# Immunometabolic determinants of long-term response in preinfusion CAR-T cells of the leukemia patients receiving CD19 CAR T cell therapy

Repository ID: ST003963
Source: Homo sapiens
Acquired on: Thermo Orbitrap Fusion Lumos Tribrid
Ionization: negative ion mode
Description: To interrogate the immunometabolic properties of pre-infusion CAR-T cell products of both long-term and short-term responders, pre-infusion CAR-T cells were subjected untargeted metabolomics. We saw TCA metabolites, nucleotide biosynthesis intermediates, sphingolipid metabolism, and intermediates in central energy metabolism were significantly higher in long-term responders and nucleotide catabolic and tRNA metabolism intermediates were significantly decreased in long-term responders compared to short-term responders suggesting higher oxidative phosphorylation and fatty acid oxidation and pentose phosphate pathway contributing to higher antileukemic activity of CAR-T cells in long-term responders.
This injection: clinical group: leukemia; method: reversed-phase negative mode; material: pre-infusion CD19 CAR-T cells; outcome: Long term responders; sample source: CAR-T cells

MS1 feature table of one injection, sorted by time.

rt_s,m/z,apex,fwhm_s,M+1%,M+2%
644,356.9803,5.2e4,3,-,-
644,319.0202,5.1e4,11,-,-
645,569.0242,1.9e5,29,-,-
645,466.9967,1.7e5,43,-,-
645,575.0162,1.2e5,11,-,-
645,368.9800,7.9e4,29,-,-
645,394.9784,7.5e4,3,-,-
645,370.9787,7.1e4,17,-,-
645,344.9810,6.3e4,11,-,-
645,418.9787,5.7e4,17,-,-
645,715.0383,5.3e4,10,-,-
654,202.0994,3.1e5,7,-,-
654,201.3521,2.2e5,4,-,-
654,201.6802,1.4e5,2,-,-
654,625.0139,7.5e4,7,-,-
654,689.0290,5.1e4,5,-,-
654,201.6854,4.0e5,4,-,-
654,202.1026,3.3e5,3,-,-
654,136.8920,3.0e5,4,-,-
654,202.8092,2.1e5,5,-,-
654,135.8950,1.2e5,3,-,-
654,633.0371,1.1e5,6,-,-
654,392.9813,1.0e5,10,-,-
654,651.0280,9.3e4,8,-,-
654,118.9245,8.2e4,5,-,-
654,451.0401,6.6e4,5,-,-
654,639.0310,6.6e4,12,-,-
654,675.0478,6.5e4,7,-,-
654,591.0295,6.2e4,8,-,-
654,761.0254,6.2e4,9,-,-
654,248.9606,5.6e4,12,-,-
654,826.5621,5.6e4,14,73,-
654,667.0238,5.4e4,9,-,-
654,593.0456,5.3e4,12,-,-
654,331.0213,5.2e4,4,-,-
654,715.0390,5.2e4,3,-,-
654,542.9904,5.2e4,14,-,-
654,574.9971,5.1e4,4,-,-
655,202.1088,2.4e5,3,-,-
655,201.0717,1.2e5,6,-,-
655,201.6819,2.9e5,3,-,-
655,202.4723,2.5e5,5,-,-
656,202.0439,3.0e5,2,-,-
656,178.2926,8.6e4,8,-,-
656,199.0204,5.5e4,7,-,-
657,202.4749,3.7e5,7,-,-
657,808.3131,1.5e5,7,-,-
663,202.1130,9.7e4,6,-,-
663,202.1191,9.0e4,9,-,-
663,202.1263,7.7e4,3,-,-
664,118.9270,8.4e4,3,-,-
664,581.0257,5.0e4,10,-,-
665,202.0996,2.6e5,2,-,-
665,202.1055,1.8e5,4,-,-
665,202.4736,1.7e5,5,59,-
667,118.9270,7.8e4,5,-,-
670,202.0549,3.2e5,5,-,-
670,202.0518,1.3e5,6,-,-
673,297.1535,1.6e5,4,-,-
673,619.0213,1.6e5,4,-,-
673,679.0218,1.4e5,3,-,-
673,613.0141,1.3e5,3,-,-
673,635.0164,1.1e5,4,-,-
673,611.0357,1.1e5,5,-,-
673,194.9070,1.0e5,4,-,-
673,677.0284,9.8e4,4,-,-
673,645.0203,8.5e4,3,-,-
673,452.9814,8.4e4,12,-,-
673,548.4075,7.5e4,5,-,-
673,536.9996,7.3e4,15,-,-
673,697.0480,7.2e4,10,-,-
673,689.0263,7.2e4,6,-,-
673,725.0433,7.1e4,24,-,-
673,667.0236,7.0e4,18,-,-
673,440.9814,6.8e4,4,-,-
673,551.0161,6.4e4,6,-,-
673,566.9900,6.0e4,11,-,-
673,464.9813,6.0e4,15,-,-
673,610.9967,5.9e4,2,-,-
673,579.0089,5.8e4,10,-,-
673,621.0005,5.8e4,11,-,-
673,591.0298,5.8e4,8,-,-
673,598.9970,5.8e4,11,-,-
673,588.9933,5.7e4,8,-,-
673,330.9831,5.7e4,12,-,-
673,467.0344,5.0e4,13,-,-
673,202.0466,2.2e5,4,-,-
674,202.4729,3.6e5,5,-,-
674,101.9339,3.1e5,25,-,-
674,202.1216,1.9e5,3,-,-
674,808.2860,1.4e5,15,-,-
674,118.9271,1.3e5,12,-,-
674,224.9963,6.2e4,15,-,-
674,134.9220,5.3e4,46,-,-
674,451.0399,5.0e4,18,-,-
674,357.0172,5.0e4,18,-,-
674,202.1026,2.7e5,3,-,-
679,201.6839,3.7e5,4,-,-
681,202.1055,3.2e5,4,-,-
681,765.0348,5.7e4,18,-,-
683,202.0490,3.4e5,5,-,-
683,202.1119,2.2e5,3,-,-
683,202.0442,2.2e5,5,-,-
683,808.3129,1.6e5,7,-,-
684,202.4734,2.9e5,7,-,-
686,727.0245,5.7e4,7,-,-
687,201.9987,2.0e5,2,-,-
687,296.9808,5.2e4,7,-,-
688,579.0095,5.5e4,4,-,-
689,603.0104,8.9e4,15,-,-
689,751.0218,1.3e5,8,-,-
689,669.0183,1.2e5,14,-,-
689,698.9122,1.0e5,10,-,-
689,622.9965,8.7e4,16,-,-
689,765.0359,8.2e4,12,-,-
689,609.0197,7.6e4,11,-,-
689,715.0382,7.3e4,24,-,-
689,591.0106,6.4e4,8,-,-
689,747.5679,6.4e4,7,-,-
689,584.9996,6.0e4,11,-,-
689,695.0180,5.8e4,7,-,-
689,797.0419,5.8e4,13,-,-
689,767.0178,5.5e4,3,-,-
689,777.0264,5.4e4,3,-,-
689,667.0240,5.4e4,6,-,-
689,556.9874,5.0e4,7,-,-
691,202.4737,3.6e5,3,-,-
691,202.1056,3.5e5,2,-,-
691,645.0212,8.3e4,12,-,-
691,759.0337,7.5e4,5,-,-
691,510.9840,6.5e4,10,-,-
692,201.6870,2.0e5,3,-,-
693,595.4116,3.4e5,29,-,-
693,665.0069,9.6e4,14,-,-
693,825.0390,8.8e4,9,-,-
693,663.0117,6.9e4,9,-,-
693,520.9871,6.4e4,16,-,-
693,727.0243,6.3e4,7,-,-
693,567.0294,5.9e4,6,-,-
693,445.0316,5.0e4,12,-,-
695,202.0540,3.8e5,4,-,-
695,200.8605,1.2e5,30,-,-
695,793.0308,8.0e4,18,-,-
696,737.0060,5.5e4,5,-,-
696,101.9339,2.9e5,29,-,-
696,327.1808,5.4e4,7,-,-
697,116.9211,3.2e5,34,-,-
697,573.0210,5.3e4,5,-,-
699,697.0131,1.2e5,13,-,-
699,701.0256,1.2e5,8,-,-
699,202.1181,1.1e5,4,-,-
699,598.9976,1.0e5,17,-,-
699,733.0305,1.0e5,6,-,-
699,815.0323,8.8e4,10,-,-
699,811.0225,8.6e4,9,-,-
699,761.0243,8.3e4,6,-,-
699,567.0098,7.9e4,7,-,-
699,687.0097,7.3e4,10,-,-
699,191.1079,7.2e4,34,-,-
699,589.0136,7.2e4,14,-,-
699,379.2166,7.0e4,6,-,-
699,775.0394,6.7e4,19,-,-
699,564.9935,6.1e4,6,-,-
699,459.0283,5.7e4,7,-,-
699,610.9962,5.7e4,5,-,-
699,466.9785,5.6e4,9,-,-
699,596.4119,1.0e5,22,-,-
699,633.0007,8.6e4,21,-,-
699,410.1629,7.9e4,7,-,-
699,685.0136,6.9e4,7,-,-
699,561.0195,6.7e4,3,-,-
699,399.0267,5.3e4,19,-,-
700,552.9936,6.9e4,6,-,-
700,281.0047,1.0e5,8,-,-
701,114.9343,1.7e5,39,-,-
702,202.0502,3.3e5,6,-,-
702,286.9958,1.5e5,6,-,-
702,205.0089,8.6e4,18,-,-
702,270.9819,7.3e4,2,-,-
702,648.9944,6.1e4,4,-,-
702,327.0085,6.0e4,19,-,-
703,127.0015,1.3e5,37,-,-
704,547.4051,2.3e5,9,40,-
704,653.0079,1.3e5,8,-,-
704,212.9977,1.3e5,10,-,-
704,118.9271,1.3e5,24,-,-
704,783.0269,1.2e5,7,-,-
704,655.0041,1.1e5,8,-,-
704,841.0344,1.1e5,7,-,-
704,590.9911,1.0e5,9,-,-
704,695.0189,1.0e5,5,-,-
704,369.0184,9.7e4,5,-,-
704,795.0182,9.4e4,5,-,-
704,243.0072,9.1e4,6,-,-
704,440.9822,8.6e4,5,-,-
704,531.0301,6.8e4,3,-,-
704,808.3133,3.1e5,11,-,-
704,152.9972,2.1e5,15,-,-
704,779.0168,1.3e5,6,-,-
704,579.0106,1.1e5,12,-,-
